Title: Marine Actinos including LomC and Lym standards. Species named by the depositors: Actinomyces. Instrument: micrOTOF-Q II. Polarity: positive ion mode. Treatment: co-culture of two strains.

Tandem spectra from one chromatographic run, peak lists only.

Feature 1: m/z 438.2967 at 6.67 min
[436.293,22]; [435.783,57];
[435.281,100]; [422.409,5];
[419.301,7]; [417.206,7];
[401.283,6]; [399.316,7];
[393.248,6]; [391.315,5];
[377.215,11]; [375.190,9];
[359.285,5]; [338.224,7];
[333.180,24]; [325.289,8];
[313.297,9]; [303.111,6];
[287.201,6]; [269.221,7];
[261.188,8]; [233.084,8];
[209.123,6]; [173.132,7];
[165.079,7]; [159.125,9];
[133.087,11]; [123.116,9]

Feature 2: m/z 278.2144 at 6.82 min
[278.216,51]; [166.090,31];
[152.066,9]; [151.064,100];
[150.057,9]; [149.024,15];
[134.063,9]; [121.094,6];
[121.030,4]; [107.085,6];
[95.084,6]; [93.072,5]

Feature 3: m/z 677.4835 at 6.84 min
[677.479,100]; [675.455,3];
[675.112,2]; [537.489,3];
[536.480,2]; [535.469,4];
[423.380,2]; [397.280,2];
[395.300,6]; [394.294,14];
[369.278,4]; [349.263,3];
[348.312,2]; [344.228,2];
[339.233,2]; [335.223,2];
[325.292,2]; [313.264,2];
[297.237,2]; [283.155,2];
[282.268,3]; [268.284,2];
[265.255,2]; [253.140,3];
[251.093,2]; [242.102,2];
[239.161,2]; [233.116,2];
[207.102,3]; [177.089,2];
[149.061,3]; [133.094,2];
[121.098,2]; [116.076,3];
[115.085,2]; [109.094,2]

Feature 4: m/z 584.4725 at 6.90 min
[582.438,11]; [581.348,11];
[555.389,13]; [473.320,7];
[426.367,7]; [371.220,7];
[315.228,9]; [311.151,7];
[305.265,8]; [304.261,46];
[301.138,10]; [295.114,16];
[283.287,19]; [282.272,16];
[281.270,14]; [281.188,11];
[280.266,11]; [279.128,8];
[265.115,11]; [264.250,21];
[263.255,34]; [262.254,100];
[253.244,9]; [251.254,10];
[235.219,9]; [231.133,9];
[227.079,11]; [219.220,7];
[201.119,9]; [177.092,11];
[163.074,10]; [135.123,10];
[133.090,10]; [107.084,8];
[94.064,11]; [91.052,7]

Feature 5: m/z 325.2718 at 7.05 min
[325.269,100]; [310.309,18];
[285.266,5]

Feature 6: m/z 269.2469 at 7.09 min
[233.231,54]; [149.128,35];
[121.099,54]; [111.082,46];
[107.084,88]; [105.075,29];
[97.092,37]; [95.083,82];
[94.072,26]; [93.069,100];
[91.052,62]; [88.080,27]

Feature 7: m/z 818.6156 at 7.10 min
[816.550,24]; [735.518,24];
[551.331,12]; [502.372,12];
[501.338,28]; [477.312,16];
[472.337,23]; [471.344,100];
[465.299,22]; [453.309,14];
[423.354,21]; [408.221,15];
[396.216,14]; [387.246,14];
[379.183,21]; [375.303,14];
[371.200,23]; [369.308,13];
[367.294,20]; [309.187,13];
[305.069,18]; [283.158,20];
[282.284,17]; [278.262,12];
[260.123,13]; [253.147,14];
[226.110,19]; [225.100,32];
[207.096,40]; [184.085,34];
[177.093,47]; [163.076,38];
[102.066,12]; [100.107,17];
[97.057,29]

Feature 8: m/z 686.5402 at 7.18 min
[684.555,11]; [683.947,8];
[683.520,13]; [550.481,22];
[549.487,100]; [545.468,5];
[523.470,6]; [471.355,6];
[415.260,6]; [350.347,7];
[346.236,7]; [321.302,7];
[311.261,5]; [300.297,5];
[299.291,11]; [297.093,7];
[294.294,7]; [283.161,7];
[282.279,15]; [268.271,5];
[253.151,9]; [239.121,5];
[237.224,9]; [221.123,6];
[201.119,9]; [186.100,5];
[177.101,10]; [165.078,6];
[163.073,10]; [153.126,7];
[133.088,29]; [117.098,5];
[111.115,7]; [109.099,12];
[102.087,10]; [87.041,5]

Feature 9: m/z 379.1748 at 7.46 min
[379.177,100]; [377.299,9];
[341.283,6]; [319.218,4];
[295.236,4]; [293.127,10];
[221.136,8]; [201.136,5];
[177.097,8]; [165.093,6];
[163.071,6]; [102.101,8];
[100.049,6]

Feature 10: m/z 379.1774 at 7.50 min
[379.180,100]; [377.311,6];
[377.200,4]; [376.339,6];
[341.307,4]; [338.315,5];
[333.196,3]; [319.222,5];
[319.146,6]; [293.147,5];
[207.105,5]; [201.118,8];
[177.095,6]; [165.055,5];
[163.083,7]; [156.105,3];
[147.114,5]; [119.112,4];
[109.104,9]; [107.087,5];
[102.087,7]; [100.045,3]

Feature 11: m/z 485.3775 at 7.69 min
[485.373,100]; [483.543,3];
[483.345,26]; [482.368,2];
[481.809,2]; [481.327,2];
[465.310,2]; [455.334,2];
[453.402,2]; [448.327,2];
[447.321,11]; [445.301,4];
[443.306,2]; [441.345,4];
[438.338,2]; [399.291,3];
[375.313,2]; [345.275,3];
[279.152,3]; [233.233,2];
[219.211,2]; [147.123,2];
[109.101,3]

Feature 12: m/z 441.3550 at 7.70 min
[441.353,100]; [439.348,9];
[438.342,10]; [437.348,2];
[427.361,1]; [425.353,2];
[423.346,1]; [422.369,1];
[409.342,1]; [381.342,1];
[311.217,1]; [301.284,2];
[300.288,5]; [283.288,1];
[282.281,7]; [273.187,1];
[270.273,1]; [269.214,1];
[257.197,1]; [251.180,1];
[245.216,1]; [219.155,1];
[201.158,1]; [177.175,1];
[157.101,1]; [147.122,1];
[135.116,1]; [119.084,2];
[111.114,2]; [111.047,1];
[109.107,1]; [95.086,2]
